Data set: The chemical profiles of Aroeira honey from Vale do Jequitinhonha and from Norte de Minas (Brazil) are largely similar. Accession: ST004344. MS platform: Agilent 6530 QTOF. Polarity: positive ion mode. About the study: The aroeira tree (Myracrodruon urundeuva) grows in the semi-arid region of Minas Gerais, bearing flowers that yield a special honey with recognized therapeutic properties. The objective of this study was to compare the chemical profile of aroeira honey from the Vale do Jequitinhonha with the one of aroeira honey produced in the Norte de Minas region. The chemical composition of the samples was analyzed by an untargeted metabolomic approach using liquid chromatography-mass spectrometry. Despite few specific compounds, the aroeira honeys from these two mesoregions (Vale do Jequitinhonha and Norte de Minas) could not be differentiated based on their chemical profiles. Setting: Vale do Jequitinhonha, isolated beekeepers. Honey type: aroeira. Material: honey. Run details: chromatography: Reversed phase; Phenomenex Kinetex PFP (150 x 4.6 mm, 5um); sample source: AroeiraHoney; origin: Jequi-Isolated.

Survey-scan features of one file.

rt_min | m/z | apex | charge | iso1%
2.72 | 295.010 | 2.7e3 | - | -
2.72 | 331.058 | 2.5e3 | - | -
2.72 | 199.019 | 2.0e3 | - | -
2.72 | 761.158 | 1.6e3 | - | -
2.72 | 301.048 | 1.5e3 | - | -
2.73 | 167.022 | 3.2e3 | - | -
2.73 | 111.050 | 2.9e3 | - | -
2.73 | 597.110 | 2.8e3 | - | -
2.73 | 275.065 | 2.1e3 | - | -
2.73 | 114.997 | 2.0e3 | - | -
2.73 | 599.110 | 1.6e3 | - | -
2.73 | 309.013 | 1.4e3 | - | -
2.73 | 332.965 | 1.4e3 | - | -
2.73 | 273.029 | 1.4e3 | - | -
2.73 | 188.970 | 1.1e3 | - | -
2.74 | 182.997 | 4.9e3 | - | -
2.74 | 187.018 | 4.0e3 | - | -
2.74 | 759.163 | 2.9e3 | - | -
2.74 | 243.017 | 2.3e3 | - | -
2.74 | 110.012 | 1.9e3 | - | -
2.74 | 241.028 | 1.8e3 | - | -
2.74 | 393.098 | 1.8e3 | - | -
2.74 | 211.018 | 1.8e3 | - | -
2.74 | 435.016 | 1.6e3 | - | -
2.74 | 479.046 | 1.3e3 | - | -
2.74 | 508.159 | 1.3e3 | - | -
2.74 | 217.025 | 1.1e3 | - | -
2.75 | 114.948 | 4.4e3 | - | -
2.75 | 234.990 | 4.0e3 | - | -
2.75 | 366.170 | 3.2e3 | - | -
2.75 | 152.986 | 3.2e3 | - | -
2.75 | 433.019 | 3.2e3 | - | -
2.75 | 152.024 | 1.5e3 | - | -
2.75 | 136.046 | 1.5e3 | - | -
2.75 | 174.044 | 1.4e3 | - | -
2.75 | 176.967 | 1.3e3 | - | -
2.75 | 351.068 | 1.2e3 | - | -
2.76 | 143.019 | 5.3e3 | - | -
2.76 | 174.969 | 5.2e3 | - | -
2.76 | 198.969 | 4.3e3 | 1 | 21
2.76 | 219.018 | 3.4e3 | - | -
2.76 | 124.992 | 2.7e3 | - | -
2.76 | 159.023 | 2.1e3 | - | -
2.76 | 271.043 | 1.7e3 | - | -
2.76 | 361.077 | 1.2e3 | - | -
2.76 | 453.092 | 1.1e3 | - | -
2.77 | 126.948 | 4.6e3 | - | -
2.77 | 146.022 | 2.9e3 | - | -
2.77 | 295.012 | 2.7e3 | - | -
2.77 | 183.051 | 2.2e3 | - | -
2.77 | 176.031 | 1.6e3 | - | -
2.77 | 168.959 | 1.5e3 | - | -
2.77 | 283.040 | 1.4e3 | - | -
2.77 | 345.083 | 1.2e3 | - | -
2.77 | 213.004 | 1.1e3 | - | -
2.77 | 310.146 | 2.0e3 | - | -
2.77 | 417.050 | 1.5e3 | - | -
2.77 | 399.081 | 1.4e3 | - | -
2.78 | 130.122 | 2.8e3 | - | -
2.78 | 161.028 | 2.5e3 | - | -
2.78 | 170.033 | 2.4e3 | - | -
2.78 | 331.062 | 2.3e3 | - | -
2.78 | 316.995 | 1.3e3 | - | -
2.78 | 379.035 | 1.3e3 | - | -
2.78 | 144.024 | 1.2e3 | - | -
2.78 | 123.044 | 1.1e3 | - | -
2.79 | 112.076 | 2.7e3 | - | -
2.79 | 608.191 | 2.0e3 | - | -
2.79 | 101.007 | 1.8e3 | - | -
2.79 | 156.023 | 1.5e3 | - | -
2.80 | 266.076 | 2.0e3 | - | -
2.80 | 368.108 | 1.9e3 | - | -
2.80 | 204.979 | 1.8e3 | - | -
2.80 | 627.121 | 1.7e3 | - | -
2.80 | 300.979 | 1.5e3 | - | -
2.80 | 156.959 | 1.4e3 | - | -
2.80 | 129.012 | 1.4e3 | - | -
2.80 | 351.079 | 1.1e3 | - | -
2.80 | 607.115 | 1.1e3 | - | -
2.81 | 307.061 | 3.3e3 | - | -
2.81 | 381.142 | 3.0e3 | - | -
2.81 | 249.032 | 3.0e3 | - | -
2.81 | 265.001 | 3.0e3 | - | -
2.81 | 286.093 | 2.7e3 | - | -
2.81 | 274.130 | 2.4e3 | - | -
2.81 | 293.141 | 1.8e3 | - | -
2.81 | 235.067 | 1.7e3 | - | -
2.81 | 445.112 | 1.7e3 | - | -
2.81 | 215.109 | 1.6e3 | - | -
2.81 | 336.100 | 1.3e3 | - | -
2.81 | 467.064 | 1.2e3 | - | -
2.82 | 139.039 | 5.5e3 | - | -
2.82 | 169.008 | 4.2e3 | - | -
2.82 | 125.021 | 3.9e3 | - | -
2.82 | 173.030 | 3.5e3 | - | -
2.82 | 198.112 | 3.5e3 | - | -
2.82 | 230.055 | 3.3e3 | - | -
2.82 | 287.072 | 3.0e3 | - | -
2.82 | 465.069 | 2.9e3 | - | -
2.82 | 309.050 | 2.6e3 | - | -
2.82 | 133.050 | 2.5e3 | - | -
2.82 | 325.021 | 2.3e3 | - | -
2.82 | 293.143 | 2.2e3 | - | -
2.82 | 272.965 | 2.0e3 | - | -
2.82 | 176.035 | 1.4e3 | - | -
2.82 | 175.021 | 1.4e3 | - | -
2.82 | 267.002 | 1.3e3 | - | -
2.82 | 577.154 | 1.3e3 | - | -
2.82 | 113.057 | 1.2e3 | - | -
2.82 | 158.021 | 1.2e3 | - | -
2.82 | 116.012 | 1.1e3 | - | -
2.83 | 319.100 | 3.2e3 | - | -
2.83 | 230.102 | 2.8e3 | - | -
2.83 | 158.081 | 2.5e3 | - | -
2.83 | 295.062 | 2.4e3 | - | -
2.83 | 397.097 | 2.3e3 | - | -
2.83 | 377.100 | 1.6e3 | - | -
2.83 | 259.078 | 1.5e3 | - | -
2.83 | 417.047 | 1.5e3 | - | -
2.83 | 131.017 | 1.5e3 | - | -
2.83 | 437.123 | 1.3e3 | - | -
2.83 | 114.969 | 1.3e3 | - | -
2.83 | 732.253 | 1.2e3 | - | -
2.83 | 110.048 | 3.2e3 | - | -
2.83 | 415.103 | 3.0e3 | - | -
2.83 | 128.986 | 2.4e3 | - | -
2.83 | 204.087 | 1.8e3 | - | -
2.83 | 301.052 | 1.7e3 | - | -
2.83 | 274.127 | 1.6e3 | - | -
2.83 | 217.119 | 1.5e3 | - | -
2.83 | 289.003 | 1.4e3 | - | -
2.83 | 293.072 | 1.4e3 | - | -
2.84 | 122.096 | 2.6e3 | - | -
2.84 | 121.029 | 2.3e3 | - | -
2.84 | 302.143 | 1.9e3 | - | -
2.84 | 422.165 | 1.8e3 | - | -
2.84 | 289.053 | 1.6e3 | - | -
2.84 | 175.018 | 1.6e3 | - | -
2.84 | 397.041 | 1.5e3 | - | -
2.85 | 185.039 | 4.5e3 | - | -
2.85 | 125.071 | 4.5e3 | - | -
2.85 | 124.040 | 2.3e3 | - | -
2.85 | 198.049 | 1.5e3 | - | -
2.85 | 149.059 | 1.5e3 | - | -
2.85 | 358.139 | 1.5e3 | - | -
2.85 | 112.991 | 1.4e3 | - | -
2.85 | 445.083 | 1.3e3 | - | -
2.85 | 302.084 | 1.3e3 | - | -
2.85 | 157.049 | 1.1e3 | - | -
2.86 | 241.943 | 1.9e3 | - | -
2.86 | 319.063 | 1.7e3 | - | -
2.86 | 325.073 | 1.5e3 | - | -
2.87 | 541.174 | 3.1e3 | 1 | 31
2.87 | 361.079 | 2.6e3 | - | -
2.87 | 110.068 | 1.4e3 | - | -
2.87 | 283.041 | 1.4e3 | - | -
2.87 | 205.054 | 1.3e3 | - | -
2.87 | 276.145 | 1.2e3 | - | -
2.87 | 599.107 | 1.1e3 | - | -
2.87 | 179.065 | 1.1e3 | - | -
2.88 | 296.124 | 3.1e3 | - | -
2.88 | 451.031 | 3.0e3 | - | -
2.88 | 381.139 | 3.0e3 | - | -
2.88 | 280.062 | 2.5e3 | - | -
2.88 | 205.033 | 1.5e3 | - | -
2.88 | 183.047 | 1.3e3 | - | -
2.88 | 399.085 | 1.3e3 | - | -
2.88 | 143.083 | 1.2e3 | - | -
2.88 | 270.967 | 5.2e3 | 1 | 17
2.88 | 364.091 | 3.4e3 | - | -
2.88 | 145.009 | 3.2e3 | - | -
2.88 | 171.023 | 1.7e3 | - | -
2.88 | 188.969 | 1.4e3 | - | -
2.88 | 303.068 | 1.3e3 | - | -
2.88 | 453.029 | 1.2e3 | - | -
2.89 | 279.040 | 2.7e3 | - | -
2.89 | 274.091 | 1.5e3 | - | -
2.89 | 144.958 | 1.2e3 | - | -
2.89 | 297.127 | 1.2e3 | - | -
2.89 | 293.065 | 1.1e3 | - | -
2.90 | 342.142 | 2.2e3 | - | -
2.90 | 265.054 | 1.5e3 | - | -
2.90 | 143.080 | 1.5e3 | - | -
2.90 | 313.102 | 1.4e3 | - | -
2.90 | 436.060 | 1.3e3 | - | -
2.90 | 176.968 | 1.3e3 | - | -
2.90 | 212.054 | 1.2e3 | - | -
2.90 | 306.154 | 1.2e3 | - | -
2.90 | 174.045 | 1.2e3 | - | -
2.91 | 333.079 | 2.6e3 | - | -
2.91 | 377.104 | 1.4e3 | - | -
2.91 | 280.996 | 1.2e3 | - | -
2.91 | 257.056 | 1.1e3 | - | -
2.91 | 304.101 | 1.1e3 | - | -
2.92 | 262.126 | 3.7e3 | - | -
2.92 | 168.068 | 1.4e3 | - | -
2.92 | 120.055 | 1.3e3 | - | -
2.93 | 244.119 | 1.8e3 | - | -
2.93 | 140.963 | 1.7e3 | - | -
2.93 | 437.128 | 1.6e3 | - | -
